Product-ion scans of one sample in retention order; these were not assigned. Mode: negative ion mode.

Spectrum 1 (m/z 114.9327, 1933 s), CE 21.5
68.9942: 100
71.0125: 6
97.9295: 8
99.9243: 40
114.9327: 97

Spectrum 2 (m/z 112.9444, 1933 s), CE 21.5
59.0488: 2
68.9942: 100

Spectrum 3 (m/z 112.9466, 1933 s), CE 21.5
59.0487: 2
68.9942: 100

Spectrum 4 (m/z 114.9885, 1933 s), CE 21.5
59.0123: 5
68.9943: 100
69.9977: 7
71.0124: 6
97.9300: 6
99.9243: 56
114.9888: 12

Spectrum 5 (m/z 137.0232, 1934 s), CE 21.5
71.0322: 40
71.0358: 33
93.0331: 100
93.0442: 56
110.0852: 12
137.0231: 84

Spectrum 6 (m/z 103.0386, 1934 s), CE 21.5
52.9568: 6
57.0331: 100
59.0486: 27
81.0096: 6
103.0384: 15

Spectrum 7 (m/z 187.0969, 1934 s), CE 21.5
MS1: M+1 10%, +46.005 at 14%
71.0277: 6
71.0335: 14
71.0368: 5
99.9242: 5
125.0961: 34
142.8968: 12
143.8976: 16
150.8704: 3
158.8917: 27
159.8930: 27
187.0970: 100

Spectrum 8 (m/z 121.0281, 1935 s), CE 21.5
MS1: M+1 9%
54.3517: 3
56.5513: 3
58.1664: 4
70.8342: 9
70.8382: 7
74.6943: 3
94.0283: 3
104.4205: 3
121.0282: 100

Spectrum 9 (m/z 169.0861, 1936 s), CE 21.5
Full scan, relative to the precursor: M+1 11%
70.0306: 43
70.0347: 9
71.0485: 8
77.1101: 6
125.0959: 100
134.8641: 8
134.8925: 7
169.0858: 35

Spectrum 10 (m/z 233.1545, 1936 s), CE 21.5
112.9840: 16
137.0029: 4
138.9988: 49
157.8835: 3
158.8839: 2
159.8929: 3
188.9416: 7
200.9391: 20
201.8796: 3
201.9398: 17
233.1543: 100

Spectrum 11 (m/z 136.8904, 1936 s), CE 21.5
63.0943: 2
93.0332: 16
93.0444: 10
136.8906: 100

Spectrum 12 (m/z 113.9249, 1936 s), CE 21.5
55.9502: 1
57.0330: 4
59.0486: 5
68.9942: 100
69.9976: 89
70.0311: 7
70.0354: 6
97.9296: 3
110.9191: 2
113.9248: 28

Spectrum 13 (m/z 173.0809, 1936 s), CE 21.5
69.1032: 7
71.0332: 32
71.0367: 13
76.9573: 9
78.9530: 20
111.0803: 61
112.9841: 28
115.1542: 7
129.8779: 11
173.0809: 100

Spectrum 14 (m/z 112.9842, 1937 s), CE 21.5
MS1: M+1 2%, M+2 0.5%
59.0488: 2
68.9942: 100
70.8869: 1
112.9842: 10

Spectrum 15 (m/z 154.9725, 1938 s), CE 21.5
53.0142: 2
58.9899: 8
60.9856: 27
65.0423: 1
68.9942: 18
74.0691: 2
111.0439: 2
111.0800: 2
112.9842: 100
125.0477: 2
154.9723: 2

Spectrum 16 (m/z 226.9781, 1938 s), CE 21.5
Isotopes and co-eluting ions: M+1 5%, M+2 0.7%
68.9942: 8
112.9842: 100

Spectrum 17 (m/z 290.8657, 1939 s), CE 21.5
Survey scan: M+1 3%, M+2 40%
112.9844: 1
164.8877: 9
258.8757: 100
258.8967: 2
258.9042: 1
290.8651: 2

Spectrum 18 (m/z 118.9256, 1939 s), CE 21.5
100.9245: 5
118.9229: 100

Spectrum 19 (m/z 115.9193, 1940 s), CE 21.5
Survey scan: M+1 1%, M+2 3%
99.9243: 14
115.9193: 100

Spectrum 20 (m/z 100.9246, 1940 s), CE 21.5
99.9243: 35
100.9245: 51
100.9321: 94
100.9446: 100

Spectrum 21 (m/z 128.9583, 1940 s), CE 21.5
61.9868: 25
69.9057: 28
71.0315: 100
71.0353: 52
85.0279: 60
124.0008: 23

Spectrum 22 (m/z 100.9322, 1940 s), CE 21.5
99.9244: 31
100.9245: 50
100.9321: 100
100.9446: 96
101.0225: 2

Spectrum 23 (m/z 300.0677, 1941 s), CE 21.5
52.0454: 3
64.9905: 3
68.9943: 5
70.0465: 8
70.0507: 27
97.0524: 3
112.9842: 100
156.8968: 4
168.1694: 3
187.9412: 12
211.9387: 15
231.9311: 11
243.9296: 9
254.9226: 4
255.9288: 23
263.8893: 6

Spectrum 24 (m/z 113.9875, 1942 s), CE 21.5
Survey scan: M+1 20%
57.0330: 3
57.9187: 1
59.0486: 4
68.9942: 100
69.9975: 89
97.9299: 3
100.8626: 2
113.9875: 20

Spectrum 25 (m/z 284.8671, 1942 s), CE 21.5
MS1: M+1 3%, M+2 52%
112.9840: 14
158.8895: 10
167.1264: 2
252.8769: 100
284.8676: 4

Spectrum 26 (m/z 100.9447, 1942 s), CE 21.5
69.0862: 2
79.9366: 2
100.9446: 100

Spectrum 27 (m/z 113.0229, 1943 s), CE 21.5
59.0487: 2
68.9942: 100
70.0736: 2

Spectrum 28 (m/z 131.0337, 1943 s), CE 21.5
67.9130: 18
85.0644: 19
87.0436: 100
99.9241: 37
101.9228: 18
113.9246: 80
125.1160: 18
131.0336: 53

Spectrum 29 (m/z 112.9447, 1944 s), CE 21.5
59.0487: 2
68.9942: 100
70.0036: 1

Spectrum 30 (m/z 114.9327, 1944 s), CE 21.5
59.0121: 4
68.9942: 100
99.9244: 39
114.9327: 93

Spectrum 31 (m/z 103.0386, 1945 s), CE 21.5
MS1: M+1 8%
57.0330: 100
59.0487: 32
103.0386: 24

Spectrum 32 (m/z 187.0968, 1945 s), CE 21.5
99.9244: 7
115.9195: 6
125.0957: 36
142.8970: 16
143.8976: 20
158.8921: 21
159.8931: 25
187.0970: 100

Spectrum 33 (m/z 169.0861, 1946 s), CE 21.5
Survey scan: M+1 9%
50.0339: 4
62.9207: 4
71.0486: 8
122.1258: 4
125.0590: 4
125.0958: 100
126.0999: 4
169.0857: 32

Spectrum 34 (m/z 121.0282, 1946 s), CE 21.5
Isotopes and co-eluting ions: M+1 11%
71.0323: 13
71.0360: 5
84.9086: 3
94.0284: 4
121.0281: 100

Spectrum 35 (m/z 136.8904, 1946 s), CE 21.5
58.9467: 2
93.0279: 2
93.0330: 14
93.0444: 12
127.1421: 2
136.8905: 100

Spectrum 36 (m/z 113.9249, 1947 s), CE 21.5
51.0116: 2
57.0331: 2
59.0486: 5
68.9942: 100
69.9976: 89
70.0302: 8
70.0346: 6
88.9660: 1
95.1171: 2
97.9297: 3
106.0318: 1
113.9249: 22

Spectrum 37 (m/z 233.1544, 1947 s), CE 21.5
70.0321: 18
70.0363: 5
104.8823: 2
112.9841: 15
113.8763: 2
137.0030: 3
138.9987: 50
157.8838: 6
158.8931: 5
159.8928: 6
188.9417: 12
200.9396: 23
201.9404: 27
233.1542: 100

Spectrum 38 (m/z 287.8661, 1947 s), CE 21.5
124.0479: 2
161.8892: 8
201.1222: 2
216.0525: 2
255.8488: 4
255.8761: 100
255.8968: 2
256.8744: 2
287.8658: 3

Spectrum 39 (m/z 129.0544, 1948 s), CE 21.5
61.9866: 13
69.9870: 100
85.0278: 18

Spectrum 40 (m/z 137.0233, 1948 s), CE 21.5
86.0402: 15
93.0333: 82
93.0443: 55
126.1288: 14
137.0229: 100

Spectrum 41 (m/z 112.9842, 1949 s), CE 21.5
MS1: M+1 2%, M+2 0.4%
59.0487: 2
68.9942: 100
70.0818: 2
112.9842: 9

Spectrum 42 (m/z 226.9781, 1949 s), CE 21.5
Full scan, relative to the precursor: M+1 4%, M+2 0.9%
68.9942: 8
112.9842: 100

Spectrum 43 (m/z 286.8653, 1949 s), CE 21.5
53.9348: 3
54.9803: 3
58.9902: 2
70.9600: 14
112.9839: 6
131.1043: 3
160.8881: 10
170.9427: 3
254.8753: 100
255.8765: 6

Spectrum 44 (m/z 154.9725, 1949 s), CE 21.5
58.9900: 13
60.9855: 24
68.9942: 19
70.0179: 17
87.0072: 2
88.8807: 1
96.8762: 2
111.0803: 3
112.9842: 100
120.0437: 2
154.9724: 2

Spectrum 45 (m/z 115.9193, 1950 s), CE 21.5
99.9243: 14
115.9193: 100

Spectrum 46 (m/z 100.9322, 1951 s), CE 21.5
99.9244: 33
100.9245: 47
100.9321: 100
100.9446: 93

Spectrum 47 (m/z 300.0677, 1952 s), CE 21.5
59.0895: 4
68.9943: 10
112.9842: 100
187.9409: 13
211.9387: 13
231.9314: 14
242.1895: 5
243.9304: 10
255.9286: 30
263.8887: 13

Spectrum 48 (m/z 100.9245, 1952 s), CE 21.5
99.9243: 32
100.9245: 45
100.9321: 100
100.9446: 85

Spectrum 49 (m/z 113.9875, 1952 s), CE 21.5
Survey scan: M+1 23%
57.0331: 2
58.0875: 1
59.0487: 6
68.9942: 100
69.9976: 91
97.9301: 3
113.9876: 19

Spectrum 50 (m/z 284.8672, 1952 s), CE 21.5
112.9843: 11
125.0363: 2
158.8894: 10
177.1703: 2
252.8771: 100
272.9677: 2
284.8662: 4

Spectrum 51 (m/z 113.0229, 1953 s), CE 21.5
59.0487: 2
68.9942: 100

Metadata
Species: Solanum lycopersicum
MS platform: Thermo Q Exactive Plus Orbitrap
Strain: Moneymaker
Method: C30 reversed phase, negative mode
Material: roots
Treatment: control (no waterlogging)
Extract: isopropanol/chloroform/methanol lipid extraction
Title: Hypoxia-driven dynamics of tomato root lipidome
